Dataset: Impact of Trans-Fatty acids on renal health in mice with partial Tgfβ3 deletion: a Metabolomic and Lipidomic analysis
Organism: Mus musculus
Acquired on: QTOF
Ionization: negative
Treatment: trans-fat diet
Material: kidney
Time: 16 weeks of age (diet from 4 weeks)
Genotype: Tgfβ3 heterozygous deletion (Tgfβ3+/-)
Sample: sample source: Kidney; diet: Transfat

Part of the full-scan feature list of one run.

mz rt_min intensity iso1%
596.010 12.00 2.0e3 -
256.935 12.00 1.8e3 -
745.501 12.02 1.1e3 -
156.997 12.02 9.8e2 -
160.842 12.04 1.5e3 -
693.471 12.04 1.4e3 -
258.917 12.04 1.2e3 -
375.844 12.04 9.7e2 -
114.989 12.05 3.7e3 -
374.955 12.05 3.3e3 -
369.012 12.05 9.6e2 -
198.892 12.07 1.1e3 -
460.002 12.09 2.3e3 -
698.557 12.09 1.4e3 -
284.987 12.09 9.8e2 -
598.008 12.10 1.4e3 -
812.550 12.10 1.2e3 -
451.969 12.10 1.0e3 -
263.868 12.10 1.0e3 -
310.965 12.12 2.2e3 -
368.006 12.12 1.1e3 -
225.005 12.12 1.1e3 -
248.962 12.14 1.8e3 -
310.931 12.14 1.4e3 -
301.932 12.15 1.7e3 -
523.989 12.15 1.5e3 -
467.917 12.19 1.0e3 -
669.383 12.20 3.1e3 -
570.466 12.20 1.8e3 -
597.484 12.20 1.7e3 46
226.967 12.20 1.5e3 -
671.382 12.20 1.4e3 -
255.942 12.20 1.3e3 -
129.867 12.20 1.2e3 -
235.926 12.22 3.1e3 -
534.489 12.22 2.7e3 35
443.830 12.22 1.2e3 -
670.029 12.24 1.6e3 -
182.897 12.24 9.9e2 -
152.898 12.24 9.4e2 -
867.518 12.25 3.0e3 -
798.529 12.25 2.1e3 -
771.564 12.25 2.1e3 47
138.907 12.25 9.9e2 -
117.931 12.25 9.6e2 -
759.564 12.29 1.1e3 -
371.005 12.29 1.0e3 -
265.972 12.30 2.5e3 -
534.020 12.30 1.9e3 32
743.487 12.30 1.7e3 57
670.386 12.30 1.4e3 -
843.515 12.32 3.5e3 50
659.512 12.32 1.0e3 -
745.499 12.34 9.5e2 -
680.058 12.37 3.4e3 -
755.078 12.37 2.2e3 -
765.562 12.37 1.3e3 -
650.459 12.37 1.1e3 -
1050.444 12.37 1.1e3 -
907.543 12.37 9.7e2 -
281.967 12.37 9.7e2 -
756.076 12.39 1.8e3 -
682.057 12.39 1.8e3 41
1029.466 12.39 1.7e3 -
916.480 12.40 1.8e3 39
888.120 12.40 1.6e3 -
648.481 12.40 1.5e3 -
1019.512 12.40 1.4e3 -
829.500 12.40 1.4e3 -
1009.421 12.40 1.2e3 -
764.554 12.42 2.6e3 -
739.535 12.42 2.5e3 42
914.470 12.42 2.4e3 -
983.463 12.42 2.2e3 55
848.494 12.42 1.5e3 -
1051.449 12.42 1.4e3 55
863.536 12.42 1.3e3 -
945.510 12.44 2.6e3 83
805.523 12.44 1.7e3 -
1450.133 12.44 1.6e3 83
890.492 12.44 1.4e3 83
108.989 12.44 1.3e3 -
910.477 12.44 1.2e3 -
888.495 12.44 1.1e3 90
906.537 12.45 1.8e3 51
896.498 12.45 1.5e3 -
831.511 12.45 1.5e3 -
963.482 12.45 1.3e3 -
814.105 12.45 1.1e3 -
960.475 12.47 3.8e3 75
951.526 12.47 3.5e3 53
847.489 12.47 2.7e3 -
1028.460 12.47 1.7e3 -
897.493 12.47 1.5e3 67
600.521 12.47 1.0e3 -
681.059 12.49 2.3e3 -
842.498 12.49 1.8e3 -
1013.495 12.49 1.3e3 61
818.559 12.49 1.2e3 -
938.509 12.49 9.6e2 -
947.503 12.50 1.0e3 -
568.495 12.52 2.1e3 42
598.504 12.52 1.2e3 -
221.975 12.52 1.1e3 -
832.520 12.52 9.7e2 -
757.076 12.52 9.6e2 -
822.537 12.54 2.4e3 -
962.483 12.54 1.3e3 -
754.077 12.55 3.5e3 -
982.456 12.55 2.1e3 -
607.041 12.57 2.5e3 -
209.928 12.57 1.3e3 -
862.547 12.57 1.2e3 -
823.542 12.59 1.4e3 -
780.516 12.60 1.8e3 59
185.884 12.65 1.1e3 -
949.503 12.67 1.9e3 53
890.116 12.69 1.2e3 -
859.162 12.74 9.5e2 -
835.525 12.75 2.7e3 29
901.506 12.75 1.4e3 -
292.986 12.77 9.9e2 -
956.440 12.79 9.7e2 -
780.482 12.80 1.2e3 -
957.443 12.84 1.4e3 67
818.516 12.84 1.2e3 -
752.535 12.85 1.3e3 -
993.491 12.85 1.1e3 85
221.969 12.85 1.1e3 -
874.148 12.87 1.5e3 -
804.481 12.89 1.7e3 -
129.880 12.89 9.8e2 -
180.918 12.92 1.1e3 -
104.929 12.94 1.0e3 -
467.918 12.95 1.0e3 -
896.081 12.95 9.5e2 -
916.529 12.97 1.6e3 -
977.021 12.99 1.2e3 87
255.942 12.99 1.1e3 -
376.950 13.00 1.3e3 -
666.068 13.00 1.1e3 -
160.842 13.02 1.2e3 -
162.839 13.02 1.1e3 -
836.543 13.02 1.1e3 -
129.976 13.02 9.7e2 -
806.540 13.04 1.6e3 -
917.533 13.04 9.7e2 -
225.917 13.07 1.2e3 -
248.963 13.09 1.4e3 -
672.027 13.09 1.2e3 -
764.537 13.10 9.8e2 -
522.993 13.10 9.7e2 -
768.500 13.12 1.2e3 -
597.011 13.12 1.0e3 -
473.400 13.14 1.2e3 -
401.975 13.14 1.1e3 -
310.931 13.14 9.9e2 -
226.967 13.14 9.8e2 -
129.867 13.15 1.0e3 -
832.546 13.17 2.3e3 -
694.481 13.17 2.0e3 41
181.926 13.19 2.1e3 -
952.104 13.19 9.8e2 -
221.975 13.20 1.2e3 -
443.830 13.20 1.1e3 -
873.158 13.22 1.5e3 -
875.149 13.22 1.3e3 -
339.988 13.24 2.8e3 -
803.555 13.24 1.0e3 -
869.535 13.25 2.8e3 -
854.495 13.25 2.1e3 59
892.086 13.27 2.4e3 -
794.508 13.27 1.6e3 -
394.892 13.27 1.0e3 -
180.917 13.29 1.3e3 -
180.900 13.29 1.2e3 -
1036.993 13.29 1.1e3 -
137.899 13.29 1.0e3 -
258.916 13.29 9.9e2 -
899.562 13.30 2.4e3 -
812.540 13.30 1.2e3 -
793.505 13.32 2.5e3 -
942.546 13.32 1.6e3 66
841.563 13.32 1.5e3 57
386.983 13.32 1.3e3 -
936.518 13.32 9.7e2 -
688.492 13.34 3.7e3 48
797.535 13.34 1.4e3 -
895.083 13.34 1.2e3 -
798.537 13.34 1.2e3 -
747.511 13.35 3.3e3 -
68.995 13.35 1.0e3 -
820.549 13.35 9.6e2 -
813.490 13.37 1.8e3 62
893.086 13.39 1.9e3 -
145.897 13.39 1.4e3 -
770.506 13.40 2.8e3 -
895.593 13.40 1.3e3 -
877.547 13.40 1.3e3 -
626.474 13.42 1.8e3 -
